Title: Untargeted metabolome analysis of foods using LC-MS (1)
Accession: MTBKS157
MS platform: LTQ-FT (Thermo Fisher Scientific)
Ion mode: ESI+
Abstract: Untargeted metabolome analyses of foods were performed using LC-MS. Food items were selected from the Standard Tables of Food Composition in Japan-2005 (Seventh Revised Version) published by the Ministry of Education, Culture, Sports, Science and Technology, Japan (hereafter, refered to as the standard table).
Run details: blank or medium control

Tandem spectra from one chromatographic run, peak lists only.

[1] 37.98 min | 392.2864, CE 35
# vs (above 60% of base peak)
149.974 149.092 279.998
# s (25-60%)
374.155 375.067 278.998
# m (5-25%)
260.739 369.835 294.284 333.175 328.841 277.891 168.045 347.211

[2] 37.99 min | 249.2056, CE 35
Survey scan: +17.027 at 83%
# vs (above 60% of base peak)
173.017
# m (5-25%)
114.956 232.218
# w (below 5%)
174.978

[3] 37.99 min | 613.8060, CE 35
# vs (above 60% of base peak)
596.110 552.137
# m (5-25%)
595.207 568.328 449.194 558.256

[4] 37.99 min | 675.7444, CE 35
# vs (above 60% of base peak)
658.176 300.083

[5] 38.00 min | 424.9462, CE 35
# vs (above 60% of base peak)
152.983 408.288 383.882 298.959 278.141 407.244
# s (25-60%)
360.141 361.275 397.351 293.187 367.856 294.193

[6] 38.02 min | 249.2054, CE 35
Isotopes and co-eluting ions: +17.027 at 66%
# vs (above 60% of base peak)
172.987
# s (25-60%)
114.899
# m (5-25%)
231.074 175.016 116.935

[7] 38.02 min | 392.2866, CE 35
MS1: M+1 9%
# vs (above 60% of base peak)
148.929
# s (25-60%)
167.005 150.096
# m (5-25%)
279.136 279.995 374.016 168.020 383.277 261.203 356.821

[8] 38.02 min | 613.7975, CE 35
# vs (above 60% of base peak)
549.582
# s (25-60%)
604.208 596.021 567.725
# m (5-25%)
381.156 437.077 568.913

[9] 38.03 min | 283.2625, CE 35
# vs (above 60% of base peak)
265.190
# m (5-25%)
242.043 241.087 255.101 94.964 177.175

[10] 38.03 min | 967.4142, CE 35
# vs (above 60% of base peak)
767.929
# m (5-25%)
862.544

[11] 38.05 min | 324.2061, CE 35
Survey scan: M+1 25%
# vs (above 60% of base peak)
268.197

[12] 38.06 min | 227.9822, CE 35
# vs (above 60% of base peak)
186.872

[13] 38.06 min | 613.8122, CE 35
# vs (above 60% of base peak)
590.816

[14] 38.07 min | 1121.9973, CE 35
# vs (above 60% of base peak)
990.255
# s (25-60%)
889.968 766.181
# m (5-25%)
666.254 778.885 879.483 790.125 778.143 991.051 933.096
# w (below 5%)
1051.794 574.013

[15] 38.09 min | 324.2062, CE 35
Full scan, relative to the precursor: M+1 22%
# vs (above 60% of base peak)
268.165

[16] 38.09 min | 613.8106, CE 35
# vs (above 60% of base peak)
595.242 610.213
# s (25-60%)
596.296 505.456 588.828
# m (5-25%)
554.978 531.517 568.029 537.022 474.316 475.553 486.972 569.832

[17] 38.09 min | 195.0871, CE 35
# vs (above 60% of base peak)
137.947
# m (5-25%)
132.900 177.160 153.976

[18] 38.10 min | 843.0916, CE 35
# vs (above 60% of base peak)
834.907 343.272 640.371
# s (25-60%)
813.263

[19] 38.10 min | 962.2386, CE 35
# vs (above 60% of base peak)
939.267
# s (25-60%)
916.035 887.668
# m (5-25%)
861.923 714.865 903.083

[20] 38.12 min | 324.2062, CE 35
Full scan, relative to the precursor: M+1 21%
# vs (above 60% of base peak)
268.234
# m (5-25%)
212.087

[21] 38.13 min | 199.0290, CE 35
# vs (above 60% of base peak)
157.987
# m (5-25%)
181.174 68.942 107.001 113.885
# w (below 5%)
121.105 97.007 156.150 139.158

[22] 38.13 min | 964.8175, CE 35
# vs (above 60% of base peak)
910.276
# m (5-25%)
751.690

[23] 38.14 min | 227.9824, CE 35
# vs (above 60% of base peak)
186.880
# m (5-25%)
167.054 210.029 143.115
# w (below 5%)
209.259 211.153

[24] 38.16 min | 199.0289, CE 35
# vs (above 60% of base peak)
157.863
# m (5-25%)
96.932 181.045 68.970 128.107 121.101 94.928 122.006
# w (below 5%)
80.930 84.939

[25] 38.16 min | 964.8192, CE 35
# vs (above 60% of base peak)
329.983

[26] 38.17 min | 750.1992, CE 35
# vs (above 60% of base peak)
740.503
# s (25-60%)
706.765
# m (5-25%)
707.419 732.019 713.678 674.804

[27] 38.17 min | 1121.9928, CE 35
# vs (above 60% of base peak)
989.990
# s (25-60%)
878.055 890.000 991.392
# m (5-25%)
765.882 879.024 666.131 678.197 891.167 514.141 1106.575 1103.732 789.920 1113.096

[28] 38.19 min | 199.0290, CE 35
# vs (above 60% of base peak)
157.914
# m (5-25%)
181.102 97.003 163.111 100.059 80.914 110.963
# w (below 5%)
97.945 95.117 92.891 83.018 85.997

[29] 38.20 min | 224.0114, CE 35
# vs (above 60% of base peak)
182.900
# s (25-60%)
207.159
# m (5-25%)
200.902

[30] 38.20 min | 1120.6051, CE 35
# vs (above 60% of base peak)
890.074

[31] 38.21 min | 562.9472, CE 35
# vs (above 60% of base peak)
438.552
# s (25-60%)
544.296

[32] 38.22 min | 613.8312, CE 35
# vs (above 60% of base peak)
595.761 590.720
# s (25-60%)
574.846

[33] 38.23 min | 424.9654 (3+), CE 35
# vs (above 60% of base peak)
327.143 330.300 380.548
# s (25-60%)
409.770 305.079 383.424 285.395

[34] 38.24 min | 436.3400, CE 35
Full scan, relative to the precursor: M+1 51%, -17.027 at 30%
# vs (above 60% of base peak)
390.794
# m (5-25%)
364.920 278.853 427.503
# w (below 5%)
391.418

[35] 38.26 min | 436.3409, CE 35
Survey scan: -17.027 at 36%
# vs (above 60% of base peak)
391.079
# m (5-25%)
279.004 419.055
# w (below 5%)
399.217 347.139

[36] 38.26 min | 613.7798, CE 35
# vs (above 60% of base peak)
585.692
# s (25-60%)
485.566

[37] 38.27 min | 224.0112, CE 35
# vs (above 60% of base peak)
182.961
# s (25-60%)
207.122
# m (5-25%)
200.801

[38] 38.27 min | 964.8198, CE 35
# vs (above 60% of base peak)
636.426

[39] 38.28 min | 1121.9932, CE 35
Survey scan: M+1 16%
# vs (above 60% of base peak)
990.117
# s (25-60%)
878.216
# m (5-25%)
890.075 879.042 666.339 1112.813 779.394 791.279 880.267 547.381 777.925 891.178
# w (below 5%)
463.100 654.189

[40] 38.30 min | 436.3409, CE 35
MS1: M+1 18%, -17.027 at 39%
# vs (above 60% of base peak)
390.928
# m (5-25%)
387.174 417.956 400.853 294.855
# w (below 5%)
224.239 419.291

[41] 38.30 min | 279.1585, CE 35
# vs (above 60% of base peak)
204.817
# m (5-25%)
148.934 166.996 260.996

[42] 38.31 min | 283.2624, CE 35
# vs (above 60% of base peak)
265.167
# s (25-60%)
241.912
# m (5-25%)
95.083 148.982 121.153 191.007 245.083 240.978 165.179
# w (below 5%)
112.956 227.052

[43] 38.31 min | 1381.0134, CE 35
# vs (above 60% of base peak)
1344.181

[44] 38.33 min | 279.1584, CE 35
# vs (above 60% of base peak)
204.857
# m (5-25%)
149.084 261.222
# w (below 5%)
238.015

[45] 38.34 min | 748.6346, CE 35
# vs (above 60% of base peak)
701.717
# s (25-60%)
588.600 722.564 508.070 647.933 658.185

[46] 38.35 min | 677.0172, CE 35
# vs (above 60% of base peak)
626.133
# s (25-60%)
230.284 461.425 632.738

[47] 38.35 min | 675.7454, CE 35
# vs (above 60% of base peak)
612.459 640.312
# s (25-60%)
673.395 657.579 588.329

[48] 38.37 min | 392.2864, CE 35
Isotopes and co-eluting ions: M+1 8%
# vs (above 60% of base peak)
149.052 279.914 150.049 166.828
# s (25-60%)
278.906 260.892
# m (5-25%)
167.821 261.779 373.913 312.140 336.903 343.391 355.856 350.786

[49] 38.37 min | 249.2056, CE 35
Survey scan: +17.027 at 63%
# vs (above 60% of base peak)
172.990
# m (5-25%)
230.987 192.887 116.981 203.193

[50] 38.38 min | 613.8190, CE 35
# vs (above 60% of base peak)
604.372
# s (25-60%)
342.763 357.196
# m (5-25%)
356.402

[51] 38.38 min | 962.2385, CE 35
# vs (above 60% of base peak)
953.086
# s (25-60%)
925.401
# m (5-25%)
944.384

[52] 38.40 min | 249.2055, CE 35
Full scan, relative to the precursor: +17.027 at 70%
# vs (above 60% of base peak)
172.944
# m (5-25%)
231.065 116.934 207.964
# w (below 5%)
100.951

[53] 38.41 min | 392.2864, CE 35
# vs (above 60% of base peak)
148.953 280.084
# s (25-60%)
356.059
# m (5-25%)
167.014 260.768 112.883 278.894 157.071 147.104 375.043 331.886

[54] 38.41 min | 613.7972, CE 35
# vs (above 60% of base peak)
589.804 596.810
# s (25-60%)
577.225 550.114 514.880 476.114
# m (5-25%)
588.602 594.057

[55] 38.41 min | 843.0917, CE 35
# vs (above 60% of base peak)
824.743
# s (25-60%)
834.280 807.906 591.038 401.270 797.044
# m (5-25%)
810.579 663.020 710.369

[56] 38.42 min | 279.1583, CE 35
# vs (above 60% of base peak)
204.875
# m (5-25%)
167.007 148.997
# w (below 5%)
233.224

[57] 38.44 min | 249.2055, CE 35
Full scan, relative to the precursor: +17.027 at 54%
# vs (above 60% of base peak)
172.863
# s (25-60%)
114.926
# m (5-25%)
231.053 174.916 203.197
# w (below 5%)
167.184

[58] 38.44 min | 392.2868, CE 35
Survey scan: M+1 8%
# vs (above 60% of base peak)
148.969
# s (25-60%)
280.007 150.048
# m (5-25%)
166.912 261.119 374.060 325.152

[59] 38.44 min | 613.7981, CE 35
# vs (above 60% of base peak)
432.127
# s (25-60%)
594.973 510.428 486.067

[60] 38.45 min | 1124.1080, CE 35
# vs (above 60% of base peak)
998.433 992.323 826.669
# m (5-25%)
768.051
